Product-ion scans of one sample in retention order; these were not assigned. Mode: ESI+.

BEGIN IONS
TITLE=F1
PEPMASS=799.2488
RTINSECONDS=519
799.247 100
624.625 49
607.565 44
606.617 41
589.553 90
588.619 4
392.286 17
391.283 19
339.290 4
337.273 53
284.292 5
266.284 3
263.234 3
149.022 7
59.062 14
END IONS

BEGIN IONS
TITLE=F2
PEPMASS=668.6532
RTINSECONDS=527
668.648 100
661.620 8
661.534 47
661.403 3
658.610 24
650.642 32
632.635 3
461.363 2
412.381 3
368.388 2
300.288 5
297.277 3
282.275 4
264.267 2
END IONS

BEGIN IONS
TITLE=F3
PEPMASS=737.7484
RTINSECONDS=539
737.746 100
720.578 4
720.510 6
708.695 43
708.599 3
708.542 3
708.504 1
708.414 2
702.575 2
672.625 22
663.451 2
650.643 8
632.632 18
614.618 2
579.533 5
264.267 5
88.113 32
END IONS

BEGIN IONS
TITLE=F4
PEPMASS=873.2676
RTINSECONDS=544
873.263 100
832.707 4
832.583 4
832.238 82
786.599 15
503.104 4
429.089 4
415.035 3
359.028 3
355.070 18
299.061 6
239.094 3
184.072 10
59.062 8
END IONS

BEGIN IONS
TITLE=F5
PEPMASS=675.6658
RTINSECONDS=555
675.665 20
658.639 6
642.279 4
640.627 100
360.352 68
END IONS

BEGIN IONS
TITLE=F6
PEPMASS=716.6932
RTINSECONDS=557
716.691 100
703.694 77
680.620 4
59.062 41
END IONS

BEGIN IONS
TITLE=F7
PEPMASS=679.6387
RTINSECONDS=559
644.639 43
643.637 3
642.633 3
641.630 100
361.355 22
360.351 19
END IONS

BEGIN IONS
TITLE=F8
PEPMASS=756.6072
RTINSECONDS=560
756.606 100
745.736 13
714.596 2
696.587 38
415.302 1
397.293 2
373.262 7
355.251 12
337.241 2
END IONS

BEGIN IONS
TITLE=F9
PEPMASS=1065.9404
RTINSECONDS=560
1065.944 18
756.608 24
696.587 11
675.665 20
640.629 66
391.284 100
360.352 4
355.253 4
279.159 7
167.033 3
149.023 11
END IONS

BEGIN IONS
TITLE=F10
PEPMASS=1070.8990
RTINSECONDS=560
1070.893 96
1065.940 7
680.620 97
675.664 6
663.451 3
640.627 23
413.266 100
391.284 18
END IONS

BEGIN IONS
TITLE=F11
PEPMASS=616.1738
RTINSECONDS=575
616.179 100
557.154 9
492.507 4
492.404 52
478.386 47
475.294 7
419.238 6
413.276 12
413.260 9
391.288 3
386.961 2
363.171 20
307.107 6
251.049 6
149.022 2
END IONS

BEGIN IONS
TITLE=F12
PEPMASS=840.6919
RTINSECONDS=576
840.698 100
823.677 5
812.618 23
795.625 10
782.562 1
781.523 1
775.549 2
743.630 2
627.543 1
599.502 15
597.482 1
545.461 2
543.439 9
519.448 1
449.358 1
337.274 1
197.082 3
184.072 2
END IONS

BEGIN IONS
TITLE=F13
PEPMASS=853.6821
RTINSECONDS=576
853.682 46
840.698 100
812.614 4
795.630 3
782.571 5
775.539 5
601.512 4
599.502 24
543.437 9
59.062 3
END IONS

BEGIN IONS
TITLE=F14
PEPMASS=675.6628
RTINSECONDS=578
675.664 11
640.627 100
616.176 11
436.342 3
360.351 15
END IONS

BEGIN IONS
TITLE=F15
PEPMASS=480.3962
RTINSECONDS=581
480.394 81
463.371 4
223.065 3
149.025 5
90.119 4
89.116 37
88.112 100
END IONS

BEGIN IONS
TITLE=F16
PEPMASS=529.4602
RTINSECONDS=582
529.460 100
487.447 22
464.375 9
447.340 9
313.144 7
259.156 7
235.169 19
219.178 15
193.081 3
161.091 13
END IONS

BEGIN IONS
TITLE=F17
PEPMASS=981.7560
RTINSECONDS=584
981.757 42
964.730 100
963.726 35
656.495 8
655.491 8
292.236 3
291.231 9
END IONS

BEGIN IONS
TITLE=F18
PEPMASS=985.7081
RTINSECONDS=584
985.712 100
982.284 3
981.761 10
964.728 44
963.734 2
677.473 2
656.497 4
655.494 3
291.231 2
END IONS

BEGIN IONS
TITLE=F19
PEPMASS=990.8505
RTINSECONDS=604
990.843 100
961.795 58
961.689 3
940.820 2
901.727 2
679.565 6
88.113 14
END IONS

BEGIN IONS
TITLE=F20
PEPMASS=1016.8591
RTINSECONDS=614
1016.859 100
987.813 76
987.715 16
972.802 22
929.748 5
927.747 7
927.693 7
902.723 8
651.534 5
625.517 9
88.112 15
END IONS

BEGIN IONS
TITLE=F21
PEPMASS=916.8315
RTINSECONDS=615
916.825 56
896.769 58
879.744 13
625.519 6
623.502 26
603.536 4
599.501 21
597.483 5
577.516 4
575.503 100
549.488 28
337.273 6
313.273 6
287.238 3
269.226 4
203.180 4
88.112 8
END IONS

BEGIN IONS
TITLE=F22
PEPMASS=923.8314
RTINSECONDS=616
920.828 5
906.763 49
888.753 4
626.523 29
625.519 14
624.508 33
623.504 16
602.523 100
601.519 58
600.507 5
576.507 17
575.504 11
339.290 6
337.274 5
288.241 4
287.237 8
269.227 5
203.179 4
END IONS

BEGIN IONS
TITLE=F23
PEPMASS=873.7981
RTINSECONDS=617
870.975 4
856.747 53
838.735 5
602.522 13
601.519 6
600.506 71
599.503 37
578.522 10
577.517 6
576.505 100
575.503 60
574.491 17
573.487 8
263.237 4
END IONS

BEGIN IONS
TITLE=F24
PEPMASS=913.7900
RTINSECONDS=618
913.797 100
910.786 52
903.741 44
893.762 6
892.842 3
637.521 2
625.516 4
623.506 3
613.520 4
611.495 3
601.518 3
589.517 21
575.500 3
59.062 11
END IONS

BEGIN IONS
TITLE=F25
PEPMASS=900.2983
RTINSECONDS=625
900.308 14
883.763 22
882.760 18
627.524 16
626.521 29
625.518 10
603.527 8
602.521 10
601.513 19
600.505 24
599.501 10
579.525 40
578.522 100
577.517 50
576.506 16
575.501 7
339.289 6
287.236 6
END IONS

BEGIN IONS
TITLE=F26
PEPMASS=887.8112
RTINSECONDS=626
870.759 35
869.848 48
869.755 29
868.849 34
613.512 13
602.522 18
601.518 40
600.506 32
599.501 55
590.519 68
589.517 100
588.507 26
587.502 34
577.515 15
575.498 19
564.505 14
563.498 19
264.267 14
END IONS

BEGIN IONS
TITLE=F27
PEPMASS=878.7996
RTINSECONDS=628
878.796 100
861.763 2
854.724 46
853.715 27
605.530 7
604.527 10
603.522 6
602.521 3
581.527 5
580.525 8
579.518 12
578.513 11
577.507 8
576.505 3
END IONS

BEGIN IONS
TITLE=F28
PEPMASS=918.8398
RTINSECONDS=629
615.899 7
614.892 73
613.888 100
612.883 13
END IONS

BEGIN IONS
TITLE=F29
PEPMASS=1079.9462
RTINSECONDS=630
1079.937 99
1026.839 100
1009.811 5
679.564 14
651.529 6
184.072 15
END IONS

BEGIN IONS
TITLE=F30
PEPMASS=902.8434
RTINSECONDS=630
899.905 4
885.781 38
867.768 4
629.539 7
628.537 6
605.540 59
604.537 55
603.525 100
602.521 85
601.516 39
600.506 9
579.523 5
578.521 5
577.512 4
576.506 3
END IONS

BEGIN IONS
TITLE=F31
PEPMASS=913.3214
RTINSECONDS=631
913.320 100
909.777 2
909.287 3
908.771 1
905.755 8
613.890 3
612.884 7
611.878 12
610.872 18
609.866 21
608.859 18
607.851 2
606.848 1
605.840 1
592.537 1
591.533 1
END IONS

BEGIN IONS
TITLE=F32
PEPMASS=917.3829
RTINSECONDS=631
913.319 4
614.896 9
613.890 71
612.883 100
611.878 15
END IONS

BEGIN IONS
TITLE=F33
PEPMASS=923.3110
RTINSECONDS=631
923.308 100
917.341 5
614.894 3
613.891 26
612.885 44
611.878 4
END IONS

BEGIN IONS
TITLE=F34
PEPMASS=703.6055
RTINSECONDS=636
383.368 4
382.354 45
381.350 100
311.272 4
297.257 4
147.117 3
END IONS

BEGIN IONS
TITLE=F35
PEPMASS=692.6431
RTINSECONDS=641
673.588 4
371.359 64
370.355 100
369.352 43
END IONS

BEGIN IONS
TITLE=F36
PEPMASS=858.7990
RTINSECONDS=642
858.789 45
850.781 85
841.762 16
695.567 4
599.505 9
577.518 100
563.540 5
561.523 56
551.501 46
END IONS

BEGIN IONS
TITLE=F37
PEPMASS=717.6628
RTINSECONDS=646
370.356 95
369.352 100
END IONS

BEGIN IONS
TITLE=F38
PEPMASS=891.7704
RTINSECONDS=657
891.772 93
886.820 43
871.769 94
869.789 23
601.527 6
599.503 17
591.569 11
589.554 100
587.539 6
579.536 4
565.554 7
END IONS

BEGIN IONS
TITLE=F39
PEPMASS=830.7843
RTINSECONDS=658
830.795 71
813.767 4
559.544 9
557.520 12
533.527 44
531.514 33
383.366 100
383.330 61
257.231 7
189.161 5
161.135 5
147.119 6
END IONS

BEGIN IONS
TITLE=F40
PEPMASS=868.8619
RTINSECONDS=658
581.539 100
580.537 95
579.534 30
564.540 3
END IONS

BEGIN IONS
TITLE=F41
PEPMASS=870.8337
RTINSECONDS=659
870.825 43
868.815 25
583.545 7
582.543 13
581.541 100
580.537 79
579.534 22
END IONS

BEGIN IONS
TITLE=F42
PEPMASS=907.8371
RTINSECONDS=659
907.841 100
871.767 11
870.822 30
868.818 4
583.543 8
582.544 14
581.540 20
580.534 12
579.533 4
88.112 1
59.062 13
END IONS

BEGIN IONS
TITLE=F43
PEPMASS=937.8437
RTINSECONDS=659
934.869 4
920.815 3
907.845 13
592.572 12
591.567 18
589.555 4
579.536 4
89.116 10
88.113 100
END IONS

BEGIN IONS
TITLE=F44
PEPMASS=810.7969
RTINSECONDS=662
810.787 31
793.765 10
750.576 25
668.629 6
565.553 11
551.503 11
537.522 85
370.353 7
369.351 100
259.243 3
243.210 3
184.073 16
161.132 4
END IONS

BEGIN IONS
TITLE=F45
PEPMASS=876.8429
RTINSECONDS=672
859.811 12
617.584 25
603.553 19
591.568 5
589.553 39
579.569 100
577.551 11
577.518 12
561.488 9
383.366 13
383.329 4
END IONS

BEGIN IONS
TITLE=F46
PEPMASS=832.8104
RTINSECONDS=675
832.810 100
815.803 4
661.585 54
656.638 7
561.561 4
559.543 43
535.543 63
533.525 4
531.520 3
369.350 32
END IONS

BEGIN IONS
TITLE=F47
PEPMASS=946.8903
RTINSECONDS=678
916.870 13
899.840 9
673.612 8
649.612 11
647.606 6
645.594 3
643.601 17
629.549 5
619.601 100
617.585 52
603.535 5
601.517 15
589.554 13
575.503 15
END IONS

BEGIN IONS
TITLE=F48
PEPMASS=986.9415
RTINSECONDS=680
969.882 9
960.893 100
713.642 5
689.641 24
687.626 91
685.610 7
663.625 4
661.610 34
659.596 40
657.583 7
633.578 12
631.564 38
629.549 9
605.546 5
603.531 47
577.517 5
575.500 7
88.112 8
END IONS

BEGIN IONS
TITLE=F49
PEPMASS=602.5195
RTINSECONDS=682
602.519 100
455.362 3
415.295 4
397.381 58
397.307 11
397.283 8
380.316 6
287.285 4
279.089 3
219.054 2
212.124 2
212.113 2
147.121 3
88.113 57
88.081 2
END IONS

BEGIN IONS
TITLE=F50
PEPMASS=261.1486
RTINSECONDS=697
261.151 40
244.197 34
196.060 40
196.021 44
195.058 30
195.013 24
178.044 35
177.008 38
160.040 31
159.120 24
159.015 44
158.011 30
140.002 25
116.985 55
99.979 24
98.976 100
88.111 32
62.983 25
END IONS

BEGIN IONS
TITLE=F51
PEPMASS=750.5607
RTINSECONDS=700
750.559 100
694.605 3
694.536 11
579.533 88
88.112 9
END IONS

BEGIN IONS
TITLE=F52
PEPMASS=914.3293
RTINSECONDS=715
914.325 100
613.888 4
612.883 10
611.877 19
610.871 25
609.865 23
608.864 2
END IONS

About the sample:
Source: Mus musculus
Study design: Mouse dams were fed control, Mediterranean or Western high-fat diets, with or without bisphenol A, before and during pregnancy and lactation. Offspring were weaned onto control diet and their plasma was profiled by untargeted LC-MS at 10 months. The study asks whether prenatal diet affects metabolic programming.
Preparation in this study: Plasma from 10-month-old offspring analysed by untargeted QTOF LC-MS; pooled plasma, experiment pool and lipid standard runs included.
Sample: material: plasma; treatment: maternal control diet, no BPA; time: 10 months
Data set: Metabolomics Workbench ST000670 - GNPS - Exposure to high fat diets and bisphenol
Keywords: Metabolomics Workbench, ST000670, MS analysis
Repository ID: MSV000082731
